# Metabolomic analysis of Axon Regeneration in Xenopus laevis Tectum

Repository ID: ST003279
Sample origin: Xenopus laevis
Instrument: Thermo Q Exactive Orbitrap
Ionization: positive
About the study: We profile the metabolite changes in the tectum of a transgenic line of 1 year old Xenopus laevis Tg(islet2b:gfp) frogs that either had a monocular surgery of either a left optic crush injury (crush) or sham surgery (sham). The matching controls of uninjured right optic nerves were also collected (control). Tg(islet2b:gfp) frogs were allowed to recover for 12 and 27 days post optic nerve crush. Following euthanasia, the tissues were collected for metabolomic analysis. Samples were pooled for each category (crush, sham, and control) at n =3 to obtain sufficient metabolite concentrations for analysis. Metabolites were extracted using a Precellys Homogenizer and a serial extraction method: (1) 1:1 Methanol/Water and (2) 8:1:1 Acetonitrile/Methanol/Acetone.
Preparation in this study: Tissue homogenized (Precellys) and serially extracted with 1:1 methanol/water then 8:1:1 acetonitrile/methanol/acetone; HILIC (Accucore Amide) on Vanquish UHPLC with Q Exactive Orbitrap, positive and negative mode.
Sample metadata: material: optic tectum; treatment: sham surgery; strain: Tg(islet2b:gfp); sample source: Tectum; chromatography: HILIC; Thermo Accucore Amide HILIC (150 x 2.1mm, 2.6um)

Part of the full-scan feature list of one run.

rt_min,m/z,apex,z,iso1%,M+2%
14.23,371.091,2.6e5,-,-,-
14.23,256.175,2.6e5,-,-,-
14.23,222.169,2.5e5,-,-,-
14.23,348.325,2.5e5,-,-,-
14.23,254.284,2.5e5,-,-,-
14.23,493.312,2.5e5,-,-,-
14.23,432.279,2.4e5,-,-,-
14.23,136.112,2.4e5,-,-,-
14.23,391.192,2.4e5,-,-,-
14.23,340.320,2.3e5,-,-,-
14.23,169.133,2.3e5,-,-,-
14.23,328.232,2.3e5,-,-,-
14.23,277.104,2.3e5,-,-,-
14.23,729.417,2.3e5,-,-,-
14.23,537.338,2.3e5,-,-,-
14.23,302.283,2.2e5,-,-,-
14.23,183.149,2.2e5,-,-,-
14.23,155.154,2.2e5,-,-,-
14.23,318.291,2.2e5,-,-,-
14.23,116.143,2.1e5,-,-,-
14.23,294.278,2.1e5,-,-,-
14.23,129.139,2.1e5,-,-,-
14.23,200.200,2.1e5,-,-,-
14.23,169.160,2.0e5,-,-,-
14.23,242.925,2.0e5,-,-,-
14.23,174.149,2.0e5,-,-,-
14.23,581.365,2.0e5,-,-,-
14.23,294.938,2.0e5,-,-,-
14.23,75.100,1.9e5,-,-,-
14.23,141.102,1.9e5,-,-,-
14.23,120.081,1.9e5,-,-,-
14.23,188.164,1.9e5,-,-,-
14.23,221.185,1.9e5,-,-,-
14.23,148.133,1.8e5,-,-,-
14.23,193.181,1.8e5,-,-,-
14.23,140.068,1.8e5,-,-,-
14.23,169.170,1.8e5,-,-,-
14.23,320.294,1.8e5,-,-,-
14.23,228.232,1.8e5,-,-,-
14.23,495.089,1.8e5,-,-,-
14.23,156.042,1.8e5,-,-,-
14.23,183.162,1.7e5,-,-,-
14.23,128.143,1.7e5,-,-,-
14.23,329.172,1.7e5,-,-,-
14.23,214.216,1.7e5,-,-,-
14.23,228.268,1.7e5,-,-,-
14.23,117.102,1.7e5,-,-,-
14.23,449.286,1.7e5,-,-,-
14.23,497.235,1.7e5,-,-,-
14.23,444.331,1.6e5,-,-,-
14.23,425.286,1.6e5,-,-,-
14.23,393.208,1.6e5,-,-,-
14.23,387.086,1.6e5,-,-,-
14.23,310.273,1.6e5,-,-,-
14.23,271.151,1.6e5,-,-,-
14.23,272.294,1.6e5,-,-,-
14.23,278.232,1.6e5,-,-,-
14.23,796.540,1.6e5,-,-,-
14.23,108.081,1.5e5,-,-,-
14.23,625.391,1.5e5,-,-,-
14.23,752.514,1.5e5,-,-,-
14.23,374.341,1.4e5,-,-,-
14.23,356.315,1.4e5,-,-,-
14.23,368.351,1.4e5,-,-,-
14.23,773.443,1.4e5,-,-,-
14.23,270.315,1.4e5,-,-,-
14.23,476.305,1.4e5,-,-,-
14.23,178.122,1.4e5,-,-,-
14.23,207.206,1.2e5,-,-,-
14.23,326.377,1.2e5,-,-,-
14.23,158.964,1.2e5,-,-,-
14.23,291.216,1.2e5,-,-,-
14.23,520.332,1.2e5,-,-,-
14.23,342.101,1.1e5,-,-,-
14.23,233.174,1.1e5,-,-,-
14.23,165.138,1.1e5,-,-,-
14.23,465.260,1.1e5,-,-,-
14.23,326.253,1.1e5,-,-,-
14.23,516.388,1.1e5,-,-,-
14.23,135.015,1.1e5,-,-,-
14.23,181.133,1.1e5,-,-,-
14.23,97.076,1.0e5,-,-,-
14.23,541.261,1.0e5,-,-,-
14.23,243.183,1.0e5,-,-,-
14.23,123.079,9.9e4,-,-,-
14.23,403.192,9.8e4,-,-,-
14.23,123.092,9.6e4,-,-,-
14.23,354.284,9.5e4,-,-,-
14.23,81.045,9.4e4,-,-,-
14.23,231.099,9.4e4,-,-,-
14.23,329.193,9.1e4,-,-,-
14.23,264.195,8.9e4,-,-,-
14.23,362.925,8.8e4,-,-,-
14.23,268.263,8.7e4,-,-,-
14.23,164.143,8.6e4,-,-,-
14.23,106.065,8.6e4,-,-,-
14.23,428.336,8.5e4,-,-,-
14.23,226.012,8.4e4,-,-,-
14.23,341.265,8.3e4,-,-,-
14.23,115.123,8.3e4,-,-,-
14.23,378.899,8.2e4,-,-,-
14.23,388.393,7.8e4,-,-,-
14.39,102.128,7.3e5,1,8,4
14.39,87.092,4.2e5,-,-,-
14.39,146.980,3.3e5,-,-,-
14.39,597.338,3.1e5,-,-,-
14.39,620.435,2.8e5,-,-,-
14.39,576.409,2.8e5,-,-,-
14.39,296.242,2.7e5,1,16,-
14.39,553.312,2.4e5,1,31,-
14.39,100.112,2.3e5,-,-,-
14.39,685.390,2.2e5,1,41,-
14.39,97.076,2.2e5,-,-,-
14.39,114.128,2.1e5,-,-,-
14.39,95.061,2.0e5,-,-,-
14.39,346.309,2.0e5,-,-,-
14.39,268.211,1.9e5,-,-,-
14.39,115.123,1.9e5,-,-,-
14.39,121.016,1.8e5,-,-,-
14.39,708.488,1.8e5,1,43,-
14.39,389.177,1.7e5,-,-,-
14.39,314.304,1.5e5,1,24,-
14.39,81.045,1.5e5,-,-,-
14.39,123.079,1.5e5,-,-,-
14.39,509.286,1.5e5,-,-,-
14.39,81.988,1.4e5,-,-,-
14.39,233.078,1.4e5,-,-,-
14.39,250.201,1.3e5,-,-,-
14.39,432.279,1.3e5,-,-,-
14.39,371.091,1.2e5,-,-,-
14.39,330.314,1.2e5,-,-,-
14.39,729.417,1.1e5,-,-,-
14.39,256.175,1.1e5,-,-,-
14.39,193.181,1.0e5,-,-,-
14.39,752.514,1.0e5,-,-,-
14.39,368.424,1.0e5,-,-,-
14.39,294.278,1.0e5,-,-,-
14.39,257.302,1.0e5,-,-,-
14.39,155.154,9.8e4,-,-,-
14.39,108.081,9.1e4,-,-,-
14.39,665.464,8.8e4,-,-,-
14.39,183.162,8.6e4,-,-,-
14.39,214.216,8.6e4,-,-,-
14.39,372.258,8.6e4,-,-,-
14.39,368.351,8.2e4,-,-,-
14.39,374.340,8.2e4,-,-,-
14.39,476.305,8.1e4,-,-,-
14.39,128.143,8.1e4,-,-,-
14.39,242.247,8.1e4,-,-,-
14.39,789.497,7.8e4,-,-,-
14.39,132.003,7.5e4,-,-,-
14.39,101.108,7.4e4,-,-,-
14.39,533.386,7.4e4,-,-,-
14.51,353.144,7.3e5,1,26,-
14.51,360.361,6.2e5,1,26,-
14.51,116.107,6.0e5,1,7,-
14.51,296.294,5.9e5,1,23,-
14.51,153.138,5.6e5,1,8,-
14.51,139.123,5.2e5,1,8,-
14.51,130.159,5.0e5,-,-,-
14.51,155.144,4.8e5,-,-,-
14.51,215.125,4.8e5,1,10,-
14.51,119.118,4.5e5,-,-,-
14.51,277.113,4.0e5,1,16,-
14.51,141.138,3.9e5,-,-,-
14.51,261.130,3.7e5,-,-,-
14.51,597.338,3.7e5,1,34,-
14.51,312.289,3.6e5,1,21,-
14.51,553.312,3.6e5,1,28,-
14.51,196.206,3.6e5,1,11,-
14.51,641.365,3.5e5,1,32,-
14.51,305.156,3.5e5,1,9,-
14.51,331.208,3.5e5,1,16,-
14.51,308.242,3.3e5,1,16,-
14.51,353.185,3.0e5,1,11,-
14.51,342.336,2.9e5,1,27,-
14.51,255.156,2.9e5,1,13,-
14.51,226.951,2.9e5,-,-,-
14.51,685.391,2.9e5,1,33,-
14.51,365.156,2.8e5,1,15,-
14.51,193.133,2.8e5,1,10,-
14.51,346.309,2.7e5,1,22,-
14.51,532.383,2.6e5,-,-,-
14.51,240.180,2.5e5,-,-,-
14.51,409.182,2.4e5,1,17,-
14.51,233.078,2.3e5,-,-,-
14.51,509.286,2.3e5,1,18,-
14.51,314.304,2.2e5,1,18,-
14.51,182.190,2.2e5,1,14,-
14.51,270.278,2.2e5,1,15,-
14.51,321.130,2.2e5,1,24,-
14.51,336.273,2.2e5,1,26,-
14.51,127.123,2.1e5,-,-,-
14.51,118.086,2.1e5,-,-,-
14.51,664.461,2.0e5,-,-,-
14.51,122.096,2.0e5,-,-,-
14.51,158.154,2.0e5,-,-,-
14.51,126.128,1.9e5,-,-,-
14.51,251.185,1.9e5,-,-,-
14.51,289.140,1.9e5,-,-,-
14.51,344.227,1.9e5,1,12,-
14.51,160.133,1.9e5,-,-,-
14.51,150.127,1.9e5,-,-,-
14.51,280.299,1.9e5,-,-,-
14.51,277.104,1.9e5,-,-,-
14.51,205.191,1.8e5,1,14,-
14.51,186.185,1.8e5,-,-,-
14.51,453.209,1.8e5,1,19,-
14.51,371.091,1.7e5,1,26,-
14.51,729.417,1.7e5,1,41,-
14.51,318.278,1.7e5,1,22,27
14.51,202.180,1.7e5,-,-,-
14.51,337.146,1.7e5,1,24,-
14.51,349.182,1.6e5,1,15,-
14.51,172.169,1.6e5,-,-,-
14.51,300.201,1.6e5,-,-,-
14.51,493.312,1.5e5,1,29,-
14.51,268.211,1.5e5,-,-,-
14.51,330.315,1.5e5,1,24,-
14.51,196.144,1.5e5,-,-,-
14.51,129.139,1.5e5,-,-,-
14.51,144.138,1.4e5,-,-,-
14.51,391.192,1.4e5,1,25,-
14.51,340.320,1.4e5,-,-,-
14.51,348.325,1.4e5,1,30,16
14.51,302.283,1.4e5,-,-,-
14.51,488.357,1.4e5,-,-,-
14.51,497.235,1.4e5,-,-,-
14.51,388.253,1.4e5,1,16,-
14.51,537.338,1.4e5,1,24,-
14.51,136.112,1.4e5,-,-,-
14.51,242.925,1.4e5,-,-,-
14.51,329.172,1.3e5,-,-,-
14.51,318.291,1.3e5,-,-,-
14.51,183.149,1.3e5,-,-,-
14.51,328.232,1.3e5,-,-,-
14.51,212.149,1.3e5,-,-,-
14.51,188.164,1.3e5,-,-,-
14.51,174.149,1.3e5,-,-,-
14.51,141.102,1.3e5,-,-,-
14.51,214.216,1.3e5,-,-,-
14.51,169.133,1.2e5,-,-,-
14.51,128.143,1.2e5,-,-,-
14.51,222.169,1.2e5,-,-,-
14.51,155.154,1.2e5,-,-,-
14.51,200.200,1.2e5,-,-,-
14.51,425.286,1.1e5,-,-,-
14.51,387.086,1.1e5,-,-,-
14.51,169.170,1.1e5,-,-,-
14.51,254.284,1.1e5,-,-,-
14.51,193.181,1.1e5,-,-,-
14.51,120.081,1.1e5,-,-,-
14.51,320.294,1.1e5,-,-,-
14.51,773.443,1.0e5,1,46,-
14.51,621.439,1.0e5,-,-,-
14.51,116.143,1.0e5,-,-,-
14.51,294.278,1.0e5,-,-,-
14.51,195.122,1.0e5,-,-,-
14.51,294.938,9.9e4,-,-,-
14.51,173.078,9.9e4,-,-,-
14.51,577.413,9.9e4,-,-,-
14.51,242.247,9.7e4,-,-,-
14.51,148.133,9.7e4,-,-,-
14.51,310.273,9.6e4,-,-,-
14.51,581.365,9.5e4,1,38,-
14.51,393.208,9.3e4,-,-,-
14.51,130.123,9.3e4,-,-,-
14.51,449.286,9.3e4,1,31,-
14.51,178.122,9.1e4,-,-,-
14.51,326.377,9.1e4,-,-,-
14.51,271.151,9.1e4,-,-,-
14.51,444.331,9.1e4,-,-,-
14.51,156.042,9.1e4,-,-,-
14.51,625.391,9.0e4,1,34,-
14.51,752.514,8.9e4,1,40,-
14.51,465.260,8.7e4,-,-,-
14.51,479.095,8.7e4,1,26,-
14.51,272.294,8.7e4,-,-,-
14.51,368.424,8.6e4,-,-,-
14.51,228.268,8.5e4,-,-,-
14.51,117.102,8.4e4,-,-,-
14.51,356.315,8.4e4,-,-,-
14.51,228.232,8.3e4,-,-,-
14.51,328.320,8.2e4,-,-,-
14.51,342.101,8.1e4,-,-,-
14.51,270.315,8.1e4,-,-,-
14.51,472.362,7.8e4,-,-,-
14.51,374.341,7.7e4,-,-,-
14.51,541.261,7.6e4,-,-,-
14.51,495.089,7.4e4,1,44,-
14.51,316.320,7.2e4,-,-,-
14.58,83.061,2.0e5,-,-,-
14.65,111.092,6.4e5,1,7,-
14.65,352.181,6.3e5,1,26,-
14.65,132.102,5.9e5,1,7,3
14.65,273.166,5.7e5,1,12,-
14.65,282.315,4.9e5,1,18,7
14.65,203.175,4.4e5,1,14,-
14.65,304.299,4.4e5,1,20,-
14.65,300.325,4.1e5,1,18,-
14.65,144.982,4.0e5,1,4,44
14.65,324.150,4.0e5,1,23,-
14.65,125.107,3.5e5,1,8,-
14.65,79.990,3.1e5,-,-,-
14.65,118.123,3.0e5,1,9,-
14.65,256.299,2.7e5,1,18,-
14.65,263.088,2.6e5,1,18,-
14.65,353.144,2.5e5,1,33,-
14.65,313.197,2.5e5,1,18,-
14.65,360.361,2.4e5,1,21,-
14.65,217.104,2.1e5,1,12,-
14.65,296.294,2.1e5,1,18,-
14.65,215.125,2.0e5,1,10,-
14.65,139.123,2.0e5,-,-,-
14.65,116.107,1.9e5,-,-,-
14.65,153.138,1.9e5,-,-,-
14.65,130.159,1.7e5,-,-,-
14.65,196.205,1.5e5,1,12,-
14.65,597.338,1.5e5,1,34,-
14.65,312.289,1.5e5,1,16,-
14.65,553.312,1.4e5,1,27,-
14.65,532.383,1.4e5,1,26,-
14.65,155.144,1.4e5,-,-,-
14.65,641.364,1.3e5,1,34,-
14.65,240.180,1.3e5,-,-,-
14.65,308.242,1.3e5,1,20,-
14.65,119.118,1.2e5,-,-,-
14.65,193.133,1.2e5,-,-,-
14.65,277.113,1.2e5,1,18,-
14.65,664.461,1.2e5,1,30,-
14.65,346.309,1.2e5,1,29,-
14.65,620.435,1.2e5,1,39,-
14.65,576.409,1.2e5,1,35,-
14.65,141.138,1.2e5,-,-,-
14.65,342.336,1.2e5,1,28,-
14.65,685.390,1.2e5,1,29,-
14.65,118.086,1.1e5,-,-,-
14.65,296.242,1.1e5,1,16,-
14.65,305.156,1.1e5,1,17,-
14.65,331.208,1.0e5,-,-,-
14.65,391.192,1.0e5,1,22,-
14.65,336.273,9.6e4,1,16,-
14.65,87.092,9.5e4,-,-,-
14.65,261.130,9.3e4,-,-,-
14.65,409.182,9.3e4,-,-,-
14.65,182.190,9.2e4,1,18,-
14.65,205.191,9.2e4,-,-,-
14.65,114.128,9.0e4,-,-,-
14.65,389.176,8.9e4,-,-,-
14.65,127.123,8.9e4,-,-,-
14.65,453.208,8.6e4,-,-,-
14.65,509.286,8.4e4,1,23,-
14.65,729.417,8.4e4,1,42,-
14.65,255.156,8.3e4,1,13,-
14.65,388.253,8.3e4,-,-,-
14.65,344.227,8.2e4,-,-,-
14.65,708.487,7.5e4,1,38,-
14.65,158.154,7.4e4,-,-,-
14.68,86.097,2.9e5,-,-,-
14.70,74.097,4.0e5,-,-,-
14.75,300.325,7.6e5,1,17,-
14.75,97.076,7.4e5,-,-,-
14.75,324.150,7.1e5,1,22,-
14.75,263.088,6.6e5,1,16,-
14.75,87.100,6.3e5,-,-,-
14.75,217.104,6.3e5,1,8,-
14.75,256.299,5.8e5,1,16,-
14.75,114.111,5.7e5,-,-,-
14.75,353.144,5.6e5,1,22,-
14.75,153.138,5.3e5,1,8,-
14.75,116.107,5.0e5,1,9,-
14.75,313.198,5.0e5,1,15,-
14.75,100.112,4.7e5,-,-,-
14.75,130.159,4.6e5,1,8,-
14.75,139.123,4.4e5,1,8,-
14.75,360.362,4.3e5,1,26,-
14.75,296.294,4.0e5,1,18,-
14.75,95.061,3.9e5,-,-,-
14.75,79.990,3.9e5,-,-,-
14.75,155.144,3.8e5,-,-,-
14.75,119.118,3.6e5,-,-,-
14.75,215.125,3.6e5,1,9,-
14.75,141.138,3.3e5,1,10,-
14.75,597.339,2.9e5,1,29,-
14.75,641.365,2.9e5,1,35,-
14.75,196.206,2.7e5,1,11,-
14.75,553.312,2.7e5,1,34,-
14.75,277.113,2.7e5,1,20,-
14.75,193.133,2.6e5,-,-,-
14.75,261.130,2.6e5,-,-,-
14.75,312.289,2.5e5,1,24,-
14.75,240.180,2.4e5,1,16,-
14.75,342.336,2.4e5,1,22,-
14.75,576.409,2.4e5,1,39,-
14.75,305.156,2.4e5,1,12,-
14.75,182.190,2.3e5,1,10,-
14.75,123.079,2.3e5,-,-,-
14.75,365.156,2.3e5,1,13,-
14.75,532.383,2.2e5,1,27,-
14.75,308.242,2.2e5,1,15,-
